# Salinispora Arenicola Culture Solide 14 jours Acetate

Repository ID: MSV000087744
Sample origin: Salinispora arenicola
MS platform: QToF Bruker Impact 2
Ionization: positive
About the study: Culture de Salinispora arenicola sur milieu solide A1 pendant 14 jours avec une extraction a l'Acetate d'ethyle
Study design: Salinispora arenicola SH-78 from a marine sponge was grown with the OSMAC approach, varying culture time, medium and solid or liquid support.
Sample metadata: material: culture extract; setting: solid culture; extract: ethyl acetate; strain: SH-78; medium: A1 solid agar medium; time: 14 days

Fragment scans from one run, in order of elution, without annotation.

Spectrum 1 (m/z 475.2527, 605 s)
m_z: [55.0539, 69.0697, 79.0550, 81.0707, 91.0553, 95.0497, 95.0850, 97.1004, 98.9837, 99.0806, 101.0597, 105.0697, 107.0849, 109.0647, 111.1171, 117.0906, 119.0841, 123.0794, 127.1120, 131.1054, 133.0638, 151.0757, 152.0781, 165.0898, 174.0541, 211.2055, 249.0530, 250.0544, 263.0705, 264.0778, 267.0625, 277.0818, 309.1797, 309.1930, 363.1595, 377.1717]
ab: [4, 4, 7, 4, 5, 4, 7, 7, 7, 4, 8, 18, 8, 9, 7, 4, 3, 7, 6, 4, 9, 38, 3, 7, 5, 13, 100, 12, 18, 4, 5, 5, 4, 4, 8, 9]

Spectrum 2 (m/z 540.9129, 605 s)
m_z: [45.0333, 57.0337, 59.0489, 71.0850, 80.0537, 81.0325, 87.0447, 89.0597, 97.1036, 99.0809, 102.0679, 108.0861, 115.0754, 117.0911, 118.0960, 124.0836, 129.0906, 133.0859, 137.1078, 146.1109, 157.1204, 173.1246, 175.1324, 176.1264, 176.1362, 177.1121, 186.1236, 220.1557, 233.1749, 234.1823, 264.1777, 282.1992, 291.2171, 309.2367, 349.2624, 389.2484]
ab: [5, 11, 91, 3, 5, 3, 10, 9, 3, 8, 8, 7, 8, 100, 7, 5, 3, 13, 5, 4, 4, 3, 43, 6, 7, 6, 11, 6, 32, 3, 3, 4, 12, 5, 5, 4]

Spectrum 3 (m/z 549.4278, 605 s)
m_z: [45.0336, 57.0324, 57.0700, 59.0491, 71.0858, 73.0280, 80.0543, 87.0447, 89.0597, 99.0801, 102.0678, 115.0762, 117.0914, 118.0943, 124.0807, 132.1018, 133.0863, 146.0941, 159.1383, 168.1060, 175.0974, 175.1326, 176.1273, 177.1131, 186.1236, 215.1420, 220.1587, 233.1750, 238.1636, 244.1640, 255.1507, 264.1803, 282.1915, 291.2133, 291.2292, 349.2753]
ab: [12, 11, 8, 100, 5, 7, 13, 7, 22, 9, 14, 10, 86, 8, 11, 7, 22, 5, 5, 7, 5, 57, 11, 9, 16, 5, 8, 22, 5, 5, 5, 8, 5, 9, 6, 8]

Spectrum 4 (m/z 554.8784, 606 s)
m_z: [45.0335, 57.0712, 59.0490, 71.0842, 80.0537, 85.1017, 89.0598, 102.0673, 108.0852, 114.0902, 115.0749, 117.0907, 124.0806, 133.0841, 144.0794, 146.0936, 175.1316, 176.1290, 177.1130, 186.1233, 190.1208, 194.1373, 210.1131, 215.1480, 220.1533, 233.1740, 233.1858, 245.7348, 264.1789, 273.1606, 294.1229, 308.2043, 308.2193, 352.2329, 379.1448, 554.8751]
ab: [18, 9, 100, 8, 15, 14, 20, 14, 9, 19, 14, 83, 12, 23, 11, 14, 26, 15, 12, 11, 8, 9, 10, 9, 20, 13, 8, 9, 14, 8, 8, 13, 11, 10, 8, 24]

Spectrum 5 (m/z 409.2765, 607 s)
m_z: [57.0328, 59.0494, 79.0528, 94.0748, 95.0856, 98.9845, 99.0791, 101.0669, 105.0359, 107.0848, 110.0632, 112.0103, 115.0774, 117.0913, 118.1019, 131.0888, 152.0707, 155.1119, 157.1239, 159.0785, 159.1186, 165.0718, 169.0849, 179.1080, 183.0732, 193.1096, 216.1060, 241.1932, 253.1660, 310.1077, 316.3472, 333.0302, 407.1788, 407.2614, 407.3230, 407.6671]
ab: [64, 100, 22, 19, 45, 47, 26, 26, 17, 22, 20, 17, 25, 59, 17, 17, 34, 23, 32, 20, 19, 20, 26, 18, 19, 17, 27, 23, 22, 20, 24, 18, 20, 30, 21, 17]

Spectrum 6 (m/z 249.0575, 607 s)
m_z: [67.0531, 77.0375, 79.0539, 81.0681, 91.0547, 92.0589, 93.0696, 95.0505, 95.0872, 98.9853, 99.8831, 103.0556, 105.0461, 105.0697, 107.0501, 107.0870, 109.0637, 113.9725, 119.0873, 123.0792, 128.0531, 133.0639, 143.0863, 144.0878, 149.1372, 151.0756, 154.9849, 155.0592, 160.0739, 166.9497, 170.0768, 179.0957, 191.0910, 218.1031, 220.1285, 236.1617]
ab: [15, 9, 58, 9, 57, 9, 24, 13, 31, 29, 9, 30, 13, 100, 15, 13, 24, 18, 11, 29, 14, 31, 11, 12, 15, 56, 12, 12, 11, 9, 14, 11, 13, 11, 9, 12]

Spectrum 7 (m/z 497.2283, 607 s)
m_z: [87.0308, 87.0441, 89.0594, 98.9831, 101.0588, 105.0719, 117.0904, 119.0907, 121.1001, 133.0697, 133.0867, 135.0838, 145.0876, 164.0957, 175.1338, 199.0932, 202.0025, 203.0470, 203.1244, 221.1445, 233.1217, 246.0378, 253.0225, 271.0357, 285.0454, 285.0573, 311.1568, 311.8079, 317.0770, 327.1267, 397.1311, 409.2602, 495.2503, 495.3137, 495.3483, 497.2240]
ab: [3, 16, 8, 3, 4, 5, 6, 6, 3, 6, 3, 5, 4, 5, 6, 4, 6, 4, 6, 4, 5, 4, 9, 18, 4, 3, 3, 4, 4, 4, 5, 4, 6, 6, 5, 100]

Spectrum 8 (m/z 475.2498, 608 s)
m_z: [55.0541, 57.0701, 79.0545, 83.0855, 89.0593, 91.0527, 95.0865, 97.1007, 98.9850, 105.0700, 106.0755, 107.0862, 109.0648, 119.0843, 123.0795, 127.1111, 133.0646, 145.1220, 151.0750, 152.0795, 165.0914, 211.2048, 249.0528, 250.0557, 263.0674, 267.0613, 309.1867, 331.1304, 331.1367, 349.1418, 350.1457, 363.1692, 475.2501]
ab: [3, 4, 7, 13, 2, 4, 4, 2, 3, 13, 2, 8, 11, 2, 9, 7, 6, 10, 42, 6, 3, 3, 100, 7, 7, 4, 3, 4, 4, 19, 5, 3, 4]

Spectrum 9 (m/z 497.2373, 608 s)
m_z: [59.0481, 87.0447, 88.0466, 89.0594, 109.1014, 114.0915, 117.0899, 133.0864, 175.1303, 191.0769, 203.0444, 203.0517, 203.1391, 209.0974, 233.1215, 253.0186, 261.1698, 267.0589, 271.0332, 283.1890, 287.9737, 314.1076, 315.2269, 339.2034, 359.2058, 371.1281, 378.1853, 417.2725, 426.0471, 440.2241, 495.2411, 495.2620, 495.3310, 495.3420, 495.3620, 495.3775]
ab: [10, 100, 11, 15, 7, 9, 17, 8, 8, 9, 16, 16, 14, 8, 8, 9, 14, 8, 42, 10, 8, 8, 10, 18, 8, 8, 9, 7, 8, 9, 10, 7, 8, 9, 21, 16]

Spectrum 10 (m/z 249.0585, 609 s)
m_z: [67.0533, 73.0330, 79.0550, 80.0574, 91.0543, 93.0704, 95.0478, 95.0755, 95.0854, 98.9838, 103.0541, 105.0695, 107.0855, 109.0633, 110.1043, 120.0857, 123.0760, 128.8515, 133.0662, 135.0815, 143.0844, 151.0740, 159.1185, 176.0781, 191.0851, 191.0921, 192.0645, 193.1226, 194.0725, 205.0951, 205.1023, 205.1243, 209.0205, 220.1224, 230.1223, 230.1451]
ab: [16, 20, 52, 20, 85, 20, 17, 15, 46, 31, 46, 99, 36, 29, 17, 19, 26, 15, 14, 21, 20, 100, 27, 19, 16, 19, 17, 22, 23, 19, 30, 25, 16, 16, 32, 19]

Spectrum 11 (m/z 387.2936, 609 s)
m_z: [79.0538, 81.0696, 85.0648, 91.0534, 93.0697, 95.0831, 98.9843, 105.0703, 107.0842, 109.0694, 109.1014, 110.0593, 111.0807, 114.1001, 119.0900, 121.1005, 123.0813, 131.0844, 133.0654, 133.1015, 147.0661, 151.0755, 159.1177, 161.1270, 174.9910, 175.1403, 185.1334, 185.1422, 195.1362, 201.1673, 249.0518, 251.0033, 253.2076, 265.2220, 385.2862, 385.3051]
ab: [16, 14, 22, 28, 29, 19, 100, 56, 49, 20, 19, 28, 15, 13, 15, 30, 19, 38, 13, 34, 14, 77, 25, 20, 20, 13, 17, 14, 15, 13, 70, 26, 19, 13, 36, 22]

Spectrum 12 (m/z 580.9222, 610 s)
m_z: [45.0335, 57.0334, 57.0697, 59.0490, 60.0522, 71.0852, 81.0318, 85.1013, 87.0440, 89.0595, 99.0807, 99.1170, 102.0674, 103.0751, 115.0751, 117.0907, 118.0941, 124.0809, 133.0850, 146.0945, 157.1028, 168.1059, 175.1329, 176.1293, 177.1130, 186.1239, 215.1446, 220.1519, 233.1756, 234.1790, 244.1652, 264.1793, 273.1857, 291.2164, 313.1967, 389.2497]
ab: [5, 10, 6, 100, 4, 3, 5, 5, 4, 7, 5, 3, 5, 4, 7, 79, 7, 7, 8, 6, 5, 5, 35, 9, 5, 27, 18, 6, 20, 4, 11, 5, 6, 8, 4, 3]

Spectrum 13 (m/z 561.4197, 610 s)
m_z: [45.0335, 57.0332, 57.0699, 59.0489, 60.0523, 87.0433, 89.0599, 99.0798, 101.0954, 102.0676, 108.0855, 115.0748, 117.0904, 118.0946, 133.0852, 135.1006, 146.0956, 146.1120, 175.1326, 176.1353, 177.1123, 204.1557, 220.1550, 233.1747, 234.1821, 251.1880, 264.1827, 291.2148, 309.2317, 349.2635]
ab: [3, 6, 2, 100, 5, 2, 4, 8, 4, 3, 4, 13, 99, 6, 6, 3, 2, 10, 50, 6, 3, 4, 2, 25, 3, 2, 2, 7, 2, 2]

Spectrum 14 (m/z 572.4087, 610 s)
m_z: [45.0335, 57.0334, 57.0701, 59.0491, 80.0547, 81.0314, 87.0431, 89.0593, 99.0798, 101.0970, 102.0675, 115.0752, 117.0911, 118.0947, 133.0852, 146.0932, 157.1049, 157.1207, 175.1334, 176.1347, 177.1124, 186.1244, 215.1459, 220.1555, 233.1749, 234.1758, 244.1661, 264.1809, 291.2157, 308.2041, 313.2008, 331.2050, 349.2666, 371.2230, 371.2333, 389.2519]
ab: [4, 11, 6, 100, 5, 9, 3, 14, 8, 5, 6, 7, 86, 9, 12, 3, 4, 3, 36, 6, 9, 26, 12, 4, 24, 4, 6, 5, 11, 4, 5, 4, 3, 5, 6, 3]

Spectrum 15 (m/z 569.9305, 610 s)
m_z: [45.0336, 57.0336, 57.0707, 59.0489, 71.0861, 73.0287, 81.0313, 85.1004, 87.0434, 89.0599, 99.0801, 101.0958, 102.0672, 115.0767, 117.0906, 118.0935, 124.0809, 133.0847, 175.1329, 176.1378, 177.1125, 186.1250, 204.1532, 215.1446, 220.1621, 221.1376, 221.1443, 233.1744, 234.1790, 255.1569, 264.1766, 291.2153, 308.2034, 349.2564, 371.2308, 407.3054]
ab: [8, 6, 3, 92, 3, 3, 4, 4, 4, 14, 6, 4, 6, 6, 100, 5, 7, 13, 49, 6, 8, 10, 5, 6, 4, 3, 3, 30, 3, 3, 3, 9, 3, 5, 7, 5]

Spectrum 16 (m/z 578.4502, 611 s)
m_z: [45.0335, 57.0331, 57.0697, 59.0490, 60.0523, 71.0858, 80.0545, 87.0443, 89.0599, 99.0800, 101.0957, 102.0682, 115.0750, 117.0908, 118.0945, 124.0807, 133.0865, 146.0929, 168.1068, 175.1330, 176.1327, 177.1134, 186.1244, 204.1528, 215.1459, 220.1547, 221.1375, 233.1746, 244.1658, 262.1941, 264.1862, 291.2170, 308.2064, 349.2575, 370.2496, 407.3105]
ab: [4, 12, 4, 94, 3, 4, 4, 4, 7, 6, 4, 6, 6, 100, 5, 7, 9, 4, 3, 46, 6, 7, 18, 5, 9, 7, 3, 24, 5, 3, 3, 7, 3, 5, 3, 4]

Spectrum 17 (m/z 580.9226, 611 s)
m_z: [45.0334, 57.0335, 59.0490, 60.0526, 71.0855, 81.0310, 89.0595, 99.0806, 102.0680, 115.0757, 117.0909, 118.0942, 124.0806, 133.0856, 146.0939, 175.1326, 176.1349, 177.1124, 186.1241, 215.1449, 220.1543, 233.1743, 244.1665, 273.1872, 291.2156, 302.2100, 389.2512]
ab: [3, 8, 100, 3, 3, 7, 3, 4, 2, 3, 52, 4, 3, 3, 2, 23, 4, 3, 21, 14, 2, 15, 10, 7, 5, 2, 2]

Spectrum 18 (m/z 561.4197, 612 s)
m_z: [57.0335, 59.0490, 60.0523, 89.0600, 99.0810, 101.0959, 108.0855, 115.0759, 117.0910, 118.0950, 133.0867, 137.1066, 146.1120, 175.1329, 176.1361, 177.1145, 204.1543, 233.1744, 234.1784, 291.2178, 349.2586]
ab: [9, 100, 3, 3, 3, 3, 3, 6, 72, 5, 3, 2, 8, 45, 6, 2, 5, 19, 3, 5, 2]

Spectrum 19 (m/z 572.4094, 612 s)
m_z: [45.0332, 57.0336, 57.0698, 59.0489, 60.0524, 81.0312, 89.0591, 99.0805, 101.0963, 102.0677, 115.0751, 117.0913, 118.0939, 133.0862, 146.0930, 157.1035, 157.1203, 175.1327, 176.1368, 177.1121, 186.1243, 215.1458, 220.1590, 233.1754, 234.1756, 244.1664, 255.1553, 291.2162, 313.2022, 349.2600, 371.2396, 389.2474]
ab: [3, 7, 3, 100, 5, 7, 5, 4, 4, 2, 5, 61, 5, 5, 3, 4, 2, 36, 5, 4, 26, 9, 2, 18, 2, 4, 3, 5, 2, 2, 2, 3]

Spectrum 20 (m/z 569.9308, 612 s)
m_z: [45.0334, 57.0335, 57.0697, 59.0490, 60.0535, 71.0856, 81.0312, 89.0601, 99.0800, 101.0970, 108.0866, 115.0758, 117.0910, 118.0947, 124.0811, 133.0863, 135.1030, 175.1331, 176.1298, 176.1358, 177.1123, 186.1246, 204.1552, 215.1440, 220.1517, 233.1746, 234.1767, 244.1636, 291.2158, 349.2600, 367.2704, 407.2993]
ab: [3, 10, 3, 100, 2, 2, 3, 5, 6, 2, 2, 5, 69, 5, 3, 6, 2, 35, 4, 4, 4, 11, 3, 5, 4, 25, 3, 2, 6, 3, 3, 3]

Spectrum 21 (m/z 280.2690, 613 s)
m_z: [55.0540, 57.0697, 67.0539, 69.0697, 71.0854, 79.0540, 81.0698, 83.0855, 86.0601, 91.0542, 93.0698, 95.0855, 97.0651, 97.1013, 100.0756, 105.0700, 107.0854, 109.1011, 111.0805, 111.1177, 114.0912, 119.0858, 121.1012, 123.1167, 128.1071, 133.1010, 135.1166, 137.1322, 147.1166, 149.1324, 161.1324, 163.1480, 165.1638, 175.1477, 245.2259, 263.2368]
ab: [100, 28, 60, 74, 9, 14, 68, 41, 8, 14, 16, 68, 8, 20, 13, 10, 11, 35, 7, 7, 10, 10, 11, 14, 7, 13, 9, 8, 12, 8, 9, 7, 6, 7, 23, 28]

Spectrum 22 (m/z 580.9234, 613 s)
m_z: [45.0329, 57.0331, 57.0699, 59.0489, 60.0520, 81.0309, 85.1019, 87.0440, 89.0596, 99.0801, 101.0956, 102.0674, 115.0756, 117.0913, 118.0938, 124.0817, 133.0858, 146.0934, 157.1019, 175.1327, 176.1357, 177.1113, 186.1242, 215.1444, 220.1520, 233.1753, 234.1764, 244.1656, 264.1839, 273.1891, 291.2162, 302.2082, 313.1946, 331.2301, 389.2461]
ab: [3, 11, 4, 100, 3, 6, 3, 2, 4, 5, 4, 5, 5, 63, 6, 4, 5, 4, 3, 28, 5, 4, 26, 18, 4, 20, 2, 10, 3, 5, 5, 3, 3, 2, 3]

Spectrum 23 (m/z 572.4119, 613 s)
m_z: [45.0345, 57.0333, 57.0697, 59.0488, 60.0517, 81.0309, 87.0443, 89.0598, 99.0804, 101.0962, 102.0677, 115.0762, 117.0909, 118.0946, 133.0862, 146.0946, 157.1023, 157.1220, 175.1325, 176.1340, 177.1129, 186.1237, 204.1557, 215.1449, 220.1569, 233.1755, 234.1768, 244.1662, 254.1403, 255.1552, 273.1904, 291.2157, 308.2049, 313.1962, 371.2365, 389.2554]
ab: [2, 11, 4, 100, 2, 6, 5, 4, 6, 4, 5, 8, 78, 4, 7, 2, 3, 3, 40, 4, 3, 26, 2, 9, 4, 20, 3, 3, 2, 2, 3, 9, 2, 2, 4, 3]

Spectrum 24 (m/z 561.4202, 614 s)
m_z: [57.0328, 59.0491, 60.0524, 87.0441, 89.0594, 99.0806, 101.0965, 108.0857, 115.0754, 117.0905, 118.0930, 133.0847, 137.1072, 146.1124, 157.1230, 166.1297, 175.1321, 176.1367, 204.1530, 233.1750, 234.1772, 234.1896, 291.2159, 367.2694]
ab: [8, 100, 3, 4, 4, 6, 2, 5, 7, 76, 5, 3, 2, 7, 3, 2, 48, 3, 3, 14, 3, 2, 6, 2]

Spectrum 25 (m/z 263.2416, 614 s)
m_z: [55.0549, 67.0543, 79.0546, 81.0694, 82.0734, 85.0642, 91.0543, 93.0688, 94.0717, 95.0855, 96.0888, 105.0702, 107.0853, 109.1016, 121.1005, 123.0797, 123.1177, 129.0696, 131.0903, 133.1003, 134.1103, 135.1175, 137.1322, 138.1355, 147.1178, 149.1326, 151.1505, 157.0665, 159.0813, 159.1266, 161.1315, 175.1466, 184.1001, 245.2246, 246.2298, 261.1328]
ab: [13, 48, 24, 87, 12, 9, 26, 23, 9, 100, 9, 12, 25, 77, 17, 11, 20, 14, 19, 20, 10, 12, 34, 9, 15, 20, 9, 9, 11, 8, 15, 12, 8, 29, 12, 10]

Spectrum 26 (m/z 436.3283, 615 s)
m_z: [45.0334, 57.0334, 59.0487, 60.0533, 65.0329, 77.0629, 81.0694, 83.0848, 87.0430, 89.0596, 97.0997, 98.1061, 98.9855, 99.0808, 108.0868, 115.0752, 117.0912, 118.0952, 127.0413, 133.0865, 135.1005, 157.1217, 158.1237, 169.0860, 175.1324, 176.1345, 181.0753, 195.1526, 233.1718, 239.1485, 253.2026, 291.2137, 320.2479, 421.3627, 434.2840, 434.2928]
ab: [3, 56, 100, 3, 3, 2, 3, 3, 3, 4, 2, 2, 9, 22, 6, 15, 71, 5, 2, 4, 3, 21, 2, 18, 27, 4, 6, 3, 6, 8, 2, 3, 2, 3, 3, 3]

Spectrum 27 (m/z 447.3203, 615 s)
m_z: [57.0334, 59.0491, 81.0307, 81.0708, 87.0445, 99.0801, 101.0945, 105.0722, 115.0763, 117.0903, 146.0572, 147.0833, 157.1215, 158.1250, 175.1323, 176.1372, 215.1332, 215.1649, 219.0958, 223.1369, 233.1240, 233.1758, 246.2152, 249.0634, 295.1873, 313.1979, 318.1124, 331.2494, 342.1217, 356.3128, 371.2378, 423.1818, 429.2859, 430.2812, 445.2857, 445.3465]
ab: [71, 48, 21, 15, 6, 65, 10, 6, 26, 70, 7, 6, 100, 16, 18, 6, 9, 13, 7, 8, 8, 15, 9, 7, 6, 6, 6, 6, 7, 8, 12, 6, 8, 7, 6, 6]

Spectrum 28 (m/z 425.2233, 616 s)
m_z: [71.0511, 95.0895, 98.9840, 119.0853, 121.1058, 133.0625, 133.0667, 133.0907, 145.1025, 165.1371, 167.0837, 169.0845, 183.1240, 196.1615, 212.1124, 213.0509, 215.1902, 224.0671, 227.1470, 231.1723, 239.1472, 241.1488, 271.1604, 281.1301, 281.1533, 309.1288, 336.3207, 353.2386, 354.2837, 365.1899, 365.2055, 366.1968, 369.1530, 387.1605, 409.3250, 415.7647]
ab: [10, 18, 37, 10, 10, 12, 11, 10, 16, 13, 10, 27, 13, 12, 11, 11, 13, 12, 10, 10, 20, 12, 11, 23, 22, 20, 15, 12, 10, 100, 73, 21, 15, 10, 13, 12]

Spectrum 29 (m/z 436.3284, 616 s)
m_z: [57.0334, 59.0489, 60.0508, 79.0525, 83.0850, 87.0425, 97.0995, 98.9859, 99.0797, 100.0828, 108.0857, 115.0752, 117.0911, 118.0939, 133.0852, 157.1209, 158.0581, 158.1244, 161.1296, 164.8869, 169.0849, 170.0996, 175.1323, 176.1354, 176.1423, 181.0836, 199.0969, 215.1695, 227.1958, 233.1774, 239.1485, 240.1508, 259.1075, 271.1011, 271.2773, 434.2912]
ab: [62, 100, 3, 3, 4, 3, 5, 4, 19, 3, 6, 21, 65, 6, 5, 19, 3, 2, 3, 3, 20, 5, 22, 3, 5, 3, 2, 3, 3, 6, 6, 3, 2, 3, 3, 5]

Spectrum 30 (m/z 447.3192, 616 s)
m_z: [57.0332, 59.0497, 81.0317, 83.0854, 97.0649, 99.0798, 105.0339, 109.0647, 109.0984, 115.0761, 117.0896, 117.0980, 118.0936, 135.0986, 146.0596, 157.1057, 157.1213, 158.1248, 166.0624, 175.0727, 175.1340, 199.1103, 211.1040, 215.1649, 231.1554, 233.1776, 235.1802, 272.0823, 279.2581, 295.1877, 299.2056, 327.1236, 371.2462, 371.2615, 429.2747, 445.2881]
ab: [58, 38, 25, 7, 10, 75, 19, 7, 8, 38, 50, 21, 7, 12, 20, 20, 100, 21, 8, 9, 27, 8, 7, 27, 8, 9, 7, 8, 7, 12, 9, 10, 19, 7, 20, 19]

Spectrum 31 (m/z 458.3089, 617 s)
m_z: [57.0339, 59.0500, 81.0688, 89.0607, 109.1022, 121.1003, 133.0644, 139.1075, 155.0692, 155.1883, 156.1408, 157.1258, 168.1279, 169.0864, 179.0847, 182.0566, 193.0724, 211.2052, 233.1075, 238.1027, 267.2144, 329.1857, 334.2750, 341.1520, 347.1917, 348.2314, 353.1809, 353.2286, 368.2321, 382.2019, 386.1328, 390.2002, 391.1504, 397.2282, 398.1372, 413.3419]
ab: [100, 59, 43, 45, 39, 44, 40, 39, 44, 58, 42, 67, 57, 44, 42, 44, 60, 47, 38, 40, 55, 56, 44, 41, 57, 44, 34, 43, 42, 40, 55, 35, 39, 38, 45, 42]

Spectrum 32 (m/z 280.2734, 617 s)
m_z: [55.0539, 57.0699, 67.0541, 69.0699, 79.0535, 81.0697, 83.0855, 86.0599, 91.0532, 93.0694, 95.0851, 97.0637, 97.1009, 100.0750, 105.0693, 107.0858, 109.1008, 111.0800, 111.1170, 114.0910, 119.0851, 121.1010, 123.1170, 128.1079, 133.1011, 135.1168, 137.1329, 147.1171, 149.1317, 151.1480, 161.1316, 163.1490, 165.1645, 175.1478, 245.2257, 263.2361]
ab: [92, 28, 41, 59, 10, 67, 44, 11, 13, 24, 100, 17, 33, 18, 16, 15, 59, 8, 13, 18, 14, 20, 27, 11, 16, 15, 12, 17, 12, 11, 12, 13, 11, 10, 28, 48]

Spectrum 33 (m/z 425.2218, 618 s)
m_z: [89.0655, 95.0863, 98.9855, 105.0689, 108.0579, 109.0644, 117.0770, 122.0567, 123.0450, 133.0881, 133.1018, 147.1189, 151.0707, 151.9877, 162.1085, 169.0847, 183.0988, 192.0854, 215.1307, 215.1784, 237.1277, 239.1484, 271.1567, 278.1258, 281.1377, 301.2540, 304.2497, 324.3438, 327.3825, 336.3221, 365.1901, 365.2025, 366.1877, 373.2740, 389.2145, 407.2609]
ab: [37, 59, 100, 35, 34, 25, 48, 34, 30, 26, 25, 29, 33, 26, 40, 99, 25, 38, 33, 31, 26, 40, 39, 27, 38, 31, 27, 33, 27, 60, 45, 51, 31, 32, 28, 38]

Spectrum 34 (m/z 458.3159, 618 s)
m_z: [59.0480, 93.0677, 95.0865, 99.0780, 109.1023, 123.1154, 139.1093, 145.1008, 149.1033, 152.0747, 157.1205, 163.1537, 164.1458, 171.1193, 176.0760, 176.1273, 203.0752, 204.1488, 232.1184, 237.0687, 249.0616, 257.0595, 312.1436, 329.0963, 340.1116, 340.1230, 353.1876, 356.1275, 365.2350, 386.1311, 396.2518, 398.1391, 402.3038, 412.0465, 456.4005, 458.3141]
ab: [35, 87, 34, 34, 53, 45, 64, 36, 45, 50, 100, 45, 50, 36, 37, 48, 46, 43, 47, 49, 35, 64, 37, 53, 51, 35, 47, 52, 45, 94, 41, 50, 35, 43, 39, 61]

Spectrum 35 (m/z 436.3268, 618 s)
m_z: [45.0334, 55.0537, 57.0337, 59.0500, 81.0700, 89.0594, 91.0545, 97.1008, 98.9850, 99.0785, 101.0955, 111.1156, 112.0479, 115.0755, 117.0904, 118.0933, 119.0881, 133.0828, 135.1163, 155.0710, 157.1235, 158.1241, 169.0855, 175.1370, 176.1352, 177.1407, 181.0793, 233.1821, 239.1488, 277.0876, 293.2189, 296.1257, 333.8303, 412.1258, 434.2898, 436.3312]
ab: [6, 6, 39, 41, 5, 5, 8, 10, 10, 7, 9, 7, 5, 16, 100, 6, 9, 6, 5, 7, 12, 6, 34, 20, 9, 11, 8, 9, 21, 6, 6, 5, 7, 8, 10, 6]

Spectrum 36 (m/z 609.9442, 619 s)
m_z: [45.0335, 57.0334, 57.0697, 59.0491, 60.0528, 81.0312, 85.1025, 87.0434, 89.0596, 99.0804, 102.0678, 115.0753, 117.0909, 118.0941, 124.0821, 133.0853, 157.1017, 175.1327, 176.1373, 177.1124, 186.1246, 188.1044, 210.1162, 215.1448, 220.1560, 233.1754, 234.1776, 244.1653, 255.1613, 264.1801, 273.1871, 291.2163, 302.2076, 313.2069, 331.2105, 389.2485]
ab: [6, 11, 3, 100, 3, 6, 4, 3, 6, 6, 3, 3, 68, 5, 3, 5, 2, 35, 5, 4, 27, 3, 2, 17, 3, 16, 5, 12, 2, 4, 9, 7, 3, 2, 3, 3]

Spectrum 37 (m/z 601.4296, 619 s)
m_z: [45.0339, 57.0333, 59.0490, 60.0526, 81.0315, 85.1011, 87.0442, 89.0599, 99.0809, 101.0962, 102.0671, 115.0761, 117.0911, 118.0942, 124.0811, 133.0856, 146.0951, 157.1025, 157.1210, 175.1325, 176.1338, 177.1121, 186.1240, 215.1452, 220.1553, 233.1745, 234.1765, 244.1668, 264.1789, 291.2167, 292.2182, 313.1960, 331.2099, 349.2704, 389.2701, 545.3743]
ab: [5, 10, 100, 3, 6, 2, 3, 4, 7, 3, 4, 5, 81, 6, 3, 4, 3, 3, 3, 34, 6, 3, 28, 12, 4, 20, 3, 7, 3, 8, 4, 2, 2, 3, 2, 2]

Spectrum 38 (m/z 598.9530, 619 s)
m_z: [45.0338, 57.0338, 57.0697, 59.0489, 71.0855, 81.0306, 85.1010, 87.0439, 89.0600, 99.0799, 101.0957, 102.0677, 115.0754, 117.0908, 118.0938, 124.0822, 133.0858, 146.0940, 157.1197, 175.1328, 176.1341, 177.1120, 186.1248, 204.1545, 215.1467, 220.1551, 233.1756, 244.1672, 264.1830, 291.2165, 308.2049, 309.2176, 313.1952, 349.2563, 407.2985, 407.3127]
ab: [4, 11, 6, 100, 4, 2, 3, 4, 5, 7, 4, 4, 10, 93, 5, 3, 6, 2, 2, 38, 4, 4, 16, 5, 5, 3, 24, 3, 2, 9, 2, 2, 2, 4, 3, 3]

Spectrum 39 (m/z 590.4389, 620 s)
m_z: [45.0333, 57.0336, 59.0490, 60.0526, 87.0444, 89.0599, 99.0808, 101.0971, 102.0674, 108.0862, 115.0758, 117.0909, 118.0955, 133.0861, 137.1066, 146.1123, 157.1233, 166.1292, 175.1334, 176.1357, 177.1123, 204.1538, 233.1749, 234.1776, 291.2165, 349.2566]
ab: [2, 9, 100, 5, 5, 4, 6, 3, 3, 5, 8, 78, 5, 5, 3, 10, 2, 3, 59, 5, 4, 9, 23, 3, 6, 3]

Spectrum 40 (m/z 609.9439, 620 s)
m_z: [45.0329, 57.0336, 57.0700, 59.0490, 60.0523, 71.0848, 80.0547, 81.0308, 89.0596, 99.0799, 102.0673, 115.0751, 117.0904, 118.0946, 175.1319, 176.1333, 186.1239, 215.1449, 220.1521, 233.1741, 234.1789, 244.1659, 273.1860, 291.2149, 302.2067, 331.2300, 389.2537]
ab: [2, 9, 4, 100, 5, 3, 2, 5, 3, 3, 3, 5, 60, 4, 28, 3, 19, 18, 2, 16, 2, 13, 8, 5, 4, 2, 3]
